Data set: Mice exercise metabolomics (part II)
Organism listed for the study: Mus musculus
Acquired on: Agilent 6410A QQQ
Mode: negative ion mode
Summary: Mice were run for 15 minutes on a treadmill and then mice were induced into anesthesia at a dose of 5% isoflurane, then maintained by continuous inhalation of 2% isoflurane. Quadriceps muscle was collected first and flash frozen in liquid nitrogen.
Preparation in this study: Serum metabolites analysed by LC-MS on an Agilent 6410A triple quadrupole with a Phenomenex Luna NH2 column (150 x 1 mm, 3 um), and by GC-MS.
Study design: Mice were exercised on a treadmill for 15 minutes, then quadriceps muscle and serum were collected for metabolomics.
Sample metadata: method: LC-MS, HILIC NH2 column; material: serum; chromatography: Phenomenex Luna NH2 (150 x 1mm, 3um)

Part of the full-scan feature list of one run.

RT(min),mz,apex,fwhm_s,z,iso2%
31.77,195.039,7.0e2,31,-,-
31.79,209.934,1.3e3,5,-,-
31.79,136.938,1.2e3,35,-,-
31.79,174.958,1.1e3,35,-,-
31.79,209.070,1.0e3,11,-,-
31.82,274.052,1.3e3,9,-,-
31.82,177.046,9.9e2,8,-,-
31.82,280.985,8.8e2,41,-,-
31.82,314.911,8.3e2,7,-,-
31.82,327.018,7.0e2,12,-,-
31.82,444.980,7.0e2,29,-,-
31.82,396.868,6.4e2,56,-,-
31.86,880.021,6.6e2,13,-,-
31.86,332.921,6.6e2,4,-,-
31.87,330.921,1.8e3,20,-,-
31.89,235.186,1.5e3,13,-,-
31.89,248.048,1.4e3,33,-,-
31.91,256.237,1.1e3,6,-,-
31.91,196.907,8.1e2,62,-,-
31.91,180.995,6.9e2,22,-,-
31.91,284.269,6.5e2,11,-,-
31.92,233.927,1.8e3,43,-,-
31.94,257.928,9.2e2,52,-,-
31.96,314.907,1.1e3,26,-,-
31.96,337.899,6.4e2,16,-,-
31.97,134.897,2.0e3,225,-,-
31.99,174.958,8.2e2,9,-,-
31.99,271.086,8.2e2,6,-,-
32.01,230.989,1.1e3,29,-,-
32.01,364.892,9.8e2,10,-,-
32.02,130.995,9.6e2,21,-,-
32.02,327.022,6.5e2,24,-,-
32.04,274.053,1.2e3,9,-,-
32.06,275.107,6.6e2,23,-,-
32.07,263.057,1.3e3,42,-,-
32.07,271.090,9.7e2,8,-,-
32.07,241.220,9.3e2,49,-,-
32.07,364.889,9.1e2,18,-,-
32.07,329.097,7.3e2,11,-,-
32.09,211.934,8.5e2,48,-,-
32.09,262.066,7.6e2,44,-,-
32.11,248.048,1.6e3,30,-,-
32.11,544.970,6.4e2,16,-,-
32.12,199.172,1.0e3,131,-,-
32.14,209.070,9.9e2,24,-,-
32.14,366.890,8.9e2,42,-,-
32.16,209.938,1.4e3,22,-,-
32.16,380.977,7.9e2,67,-,-
32.16,212.933,7.3e2,62,-,-
32.16,494.971,6.8e2,13,-,-
32.17,336.901,2.0e3,83,-,-
32.17,256.240,1.4e3,31,-,-
32.17,174.959,8.0e2,31,-,-
32.17,311.914,6.9e2,14,-,-
32.19,345.092,1.2e3,27,-,-
32.19,997.014,1.1e3,128,-,-
32.19,209.072,1.0e3,18,-,-
32.22,173.960,9.4e2,34,-,-
32.22,271.163,7.8e2,22,-,-
32.22,130.993,6.7e2,9,-,-
32.26,234.926,2.0e3,44,-,-
32.26,292.896,7.4e2,26,-,-
32.29,339.039,1.3e3,19,-,-
32.29,214.916,9.8e2,88,-,-
32.29,313.909,6.9e2,10,-,-
32.31,162.841,8.2e2,39,-,-
32.31,141.020,8.2e2,61,-,-
32.34,257.929,8.8e2,35,-,-
32.34,180.992,7.7e2,9,-,-
32.36,208.074,1.6e3,18,-,-
32.36,341.034,7.0e2,43,-,-
32.37,135.974,8.3e2,38,-,-
32.37,310.903,7.5e2,11,-,-
32.37,241.223,6.7e2,19,-,-
32.39,195.035,7.5e2,32,-,-
32.39,262.066,6.7e2,24,-,-
32.41,325.025,1.4e3,7,-,-
32.41,329.096,8.5e2,12,-,-
32.41,326.031,7.0e2,40,-,-
32.42,197.811,2.0e3,109,-,-
32.42,143.111,1.6e3,47,-,-
32.42,332.918,8.9e2,71,-,-
32.42,234.003,7.7e2,10,-,-
32.44,263.060,1.1e3,9,-,-
32.44,250.045,8.8e2,27,-,-
32.46,271.160,9.0e2,19,-,-
32.46,129.094,7.4e2,7,-,-
32.47,209.936,1.4e3,43,-,-
32.47,272.887,1.3e3,58,-,-
32.49,345.092,8.9e2,34,-,-
32.51,130.995,1.1e3,29,-,-
32.51,271.088,7.5e2,27,-,-
32.52,234.924,1.6e3,56,-,-
32.52,365.032,6.5e2,25,-,-
32.54,235.184,1.2e3,73,-,-
32.54,241.219,8.4e2,28,-,-
32.54,280.987,8.0e2,16,-,-
32.57,225.081,8.0e2,36,-,-
32.57,327.024,7.7e2,6,-,-
32.57,135.972,7.2e2,40,-,-
